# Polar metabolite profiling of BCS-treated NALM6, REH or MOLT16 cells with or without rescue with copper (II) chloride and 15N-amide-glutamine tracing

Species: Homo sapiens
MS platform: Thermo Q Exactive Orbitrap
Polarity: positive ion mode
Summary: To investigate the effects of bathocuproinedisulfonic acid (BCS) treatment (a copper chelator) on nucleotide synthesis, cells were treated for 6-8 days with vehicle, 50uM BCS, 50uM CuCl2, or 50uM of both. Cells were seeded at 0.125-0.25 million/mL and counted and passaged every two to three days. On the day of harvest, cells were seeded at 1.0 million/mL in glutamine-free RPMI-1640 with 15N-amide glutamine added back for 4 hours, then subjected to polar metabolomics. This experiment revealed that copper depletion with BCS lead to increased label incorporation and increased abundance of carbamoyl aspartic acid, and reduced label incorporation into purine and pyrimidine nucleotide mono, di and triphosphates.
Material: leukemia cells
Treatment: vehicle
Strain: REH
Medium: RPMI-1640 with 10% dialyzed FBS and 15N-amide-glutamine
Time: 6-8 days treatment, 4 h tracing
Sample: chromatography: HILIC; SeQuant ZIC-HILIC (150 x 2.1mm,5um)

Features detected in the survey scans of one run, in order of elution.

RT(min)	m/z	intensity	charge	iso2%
5.43	149.064	7.1e4	-	-
5.45	528.075	4.2e5	1	-
5.45	90.108	4.2e5	-	-
5.45	417.996	2.9e5	-	-
5.45	90.219	1.1e5	-	-
5.45	830.903	1.1e5	-	-
5.45	164.144	6.8e4	-	-
5.45	200.176	6.6e4	-	-
5.48	130.159	3.3e5	-	-
5.48	132.097	1.0e5	-	-
5.50	247.092	8.8e5	-	-
5.50	90.547	2.0e5	-	-
5.50	275.123	1.9e5	-	-
5.50	338.341	7.7e4	-	-
5.50	132.066	7.6e4	-	-
5.50	159.077	6.6e4	-	-
5.53	414.034	7.7e5	-	-
5.53	810.035	2.0e5	-	-
5.53	108.045	1.7e5	-	-
5.53	811.054	7.0e4	-	-
5.55	810.006	2.9e5	1	-
5.55	414.042	2.8e5	-	-
5.55	200.184	1.1e5	-	-
5.58	336.022	4.3e5	-	-
5.58	413.967	3.5e5	-	-
5.58	103.500	2.0e5	-	-
5.58	248.095	9.1e4	-	-
5.58	130.086	7.1e4	-	-
5.58	270.053	7.1e4	-	-
5.60	398.976	3.7e5	-	-
5.60	229.081	3.2e5	-	-
5.60	414.050	2.2e5	-	-
5.60	810.052	2.2e5	-	-
5.60	413.786	1.9e5	-	-
5.60	140.034	1.6e5	-	-
5.60	403.004	1.6e5	-	-
5.60	309.125	1.4e5	-	-
5.60	287.087	1.3e5	-	-
5.60	350.985	1.1e5	-	-
5.60	276.070	1.1e5	-	-
5.60	128.034	9.7e4	-	-
5.60	199.984	9.0e4	-	-
5.60	90.217	8.3e4	-	-
5.60	436.932	7.8e4	-	-
5.62	406.014	3.6e5	-	-
5.62	153.042	2.2e5	-	-
5.62	144.081	1.4e5	-	-
5.62	395.993	1.3e5	-	-
5.62	869.938	1.1e5	-	-
5.62	413.021	9.8e4	-	-
5.62	379.999	9.5e4	-	-
5.62	181.061	8.5e4	-	-
5.62	328.109	7.0e4	-	-
5.65	227.049	3.1e5	-	-
5.65	415.096	2.2e5	-	-
5.65	266.088	1.2e5	-	-
5.65	159.048	9.8e4	-	-
5.65	438.059	8.7e4	-	-
5.65	258.096	8.3e4	-	-
5.65	257.022	7.4e4	-	-
5.65	191.093	6.4e4	-	-
5.65	209.103	6.4e4	-	-
5.65	209.092	6.4e4	-	-
5.67	365.996	5.6e5	-	-
5.67	380.983	4.6e5	1	-
5.67	455.032	4.1e5	1	-
5.67	217.097	3.0e5	-	-
5.67	362.973	2.9e5	-	-
5.67	459.027	2.2e5	-	-
5.67	401.984	9.0e4	-	-
5.67	439.037	8.1e4	-	-
5.67	352.320	8.0e4	-	-
5.67	302.988	7.3e4	-	-
5.67	778.967	7.3e4	-	-
5.67	178.159	7.0e4	-	-
5.70	146.981	3.5e5	-	-
5.70	271.038	3.1e5	-	-
5.70	113.048	1.1e5	-	-
5.70	261.060	9.6e4	-	-
5.70	477.950	8.6e4	-	-
5.70	200.056	8.4e4	-	-
5.70	132.106	7.9e4	-	-
5.70	721.590	7.7e4	-	-
5.72	174.076	5.0e5	-	-
5.72	158.118	3.0e5	-	-
5.72	301.048	2.4e5	-	-
5.72	114.045	2.3e5	-	-
5.72	286.091	1.5e5	-	-
5.72	128.059	1.3e5	-	-
5.72	230.066	8.8e4	-	-
5.72	268.082	8.3e4	-	-
5.74	188.093	1.2e5	-	-
5.74	492.985	7.1e4	-	-
5.77	526.023	1.0e5	-	-
5.77	378.186	9.0e4	-	-
5.77	276.195	7.7e4	-	-
5.77	245.193	7.6e4	-	-
5.77	139.113	6.5e4	-	-
5.79	132.098	1.7e5	-	-
5.79	789.615	1.4e5	-	-
5.79	168.090	1.1e5	-	-
5.79	246.068	1.1e5	-	-
5.82	132.107	1.5e5	-	-
5.82	134.106	1.4e5	-	-
5.82	139.115	1.1e5	-	-
5.82	132.096	9.1e4	-	-
5.82	281.139	8.5e4	-	-
5.82	286.074	7.8e4	-	-
5.82	297.134	6.5e4	-	-
5.84	184.064	5.1e5	-	-
5.84	124.082	2.8e5	-	-
5.84	88.022	1.2e5	-	-
5.84	143.034	1.1e5	-	-
5.84	241.154	7.9e4	-	-
5.84	358.367	7.2e4	-	-
5.87	162.076	4.4e5	-	-
5.87	362.973	2.9e5	-	-
5.87	140.017	1.4e5	-	-
5.87	289.071	1.1e5	-	-
5.87	163.050	1.1e5	-	-
5.87	199.145	1.0e5	-	-
5.87	350.001	1.0e5	-	-
5.87	173.129	1.0e5	-	-
5.87	732.550	9.7e4	-	-
5.87	120.045	6.5e4	-	-
5.89	245.065	7.9e5	-	-
5.89	250.092	2.9e5	-	-
5.89	231.097	2.2e5	-	-
5.89	114.055	1.1e5	-	-
5.89	91.107	9.2e4	-	-
5.89	242.175	6.9e4	-	-
5.91	138.116	5.4e5	-	-
5.91	491.983	3.4e5	-	-
5.91	560.044	2.1e5	-	-
5.91	133.099	1.7e5	-	-
5.91	169.015	1.2e5	-	-
5.91	168.066	9.9e4	-	-
5.91	567.062	9.7e4	-	-
5.91	206.103	8.5e4	-	-
5.91	170.118	8.0e4	-	-
5.91	815.631	7.0e4	-	-
5.94	132.107	1.7e5	-	-
5.94	735.570	8.8e4	-	-
5.94	812.611	7.7e4	-	-
5.94	818.928	7.2e4	-	-
5.94	502.244	7.1e4	-	-
5.96	483.043	9.6e4	-	-
5.99	111.092	7.3e5	-	-
5.99	718.570	8.2e4	-	-
6.01	130.061	2.3e5	-	-
6.01	436.931	7.9e4	-	-
6.01	506.043	7.6e4	-	-
6.04	196.061	7.9e4	-	-
6.06	393.289	8.3e4	-	-
6.06	173.056	7.9e4	-	-
6.11	110.071	7.0e5	-	-
6.11	99.055	6.8e5	-	-
6.11	99.075	6.5e5	-	-
6.11	139.074	5.6e5	-	-
6.11	155.093	3.9e5	-	-
6.11	138.066	3.0e5	-	-
6.11	111.067	2.3e5	-	-
6.11	98.048	2.2e5	-	-
6.11	97.064	1.6e5	-	-
6.11	141.085	1.4e5	-	-
6.11	113.090	1.2e5	-	-
6.11	98.074	1.0e5	-	-
6.11	93.022	7.8e4	-	-
6.11	300.064	7.0e4	-	-
6.11	191.028	7.0e4	-	-
6.11	194.066	6.9e4	-	-
6.13	123.079	7.9e5	-	-
6.13	82.053	1.7e5	-	-
6.13	299.123	1.1e5	-	-
6.13	159.092	8.5e4	-	-
6.13	149.095	7.9e4	-	-
6.13	413.021	7.3e4	-	-
6.13	245.194	6.8e4	-	-
6.16	190.071	1.5e5	-	-
6.16	194.118	7.5e4	-	-
6.18	97.076	8.3e5	-	-
6.18	130.098	6.4e5	-	-
6.18	74.060	5.1e5	-	-
6.18	142.098	4.9e5	-	-
6.18	99.092	4.8e5	-	-
6.18	87.055	4.7e5	-	-
6.18	113.071	4.2e5	-	-
6.18	115.087	4.0e5	-	-
6.18	76.039	3.7e5	-	-
6.18	86.084	3.5e5	-	-
6.18	254.095	2.6e5	-	-
6.18	158.093	2.3e5	-	-
6.18	101.035	2.2e5	-	-
6.18	109.076	2.1e5	-	-
6.18	115.050	2.0e5	-	-
6.18	169.145	1.9e5	-	-
6.18	100.087	1.7e5	-	-
6.18	154.117	1.6e5	-	-
6.18	86.073	1.1e5	-	-
6.18	208.119	1.1e5	-	-
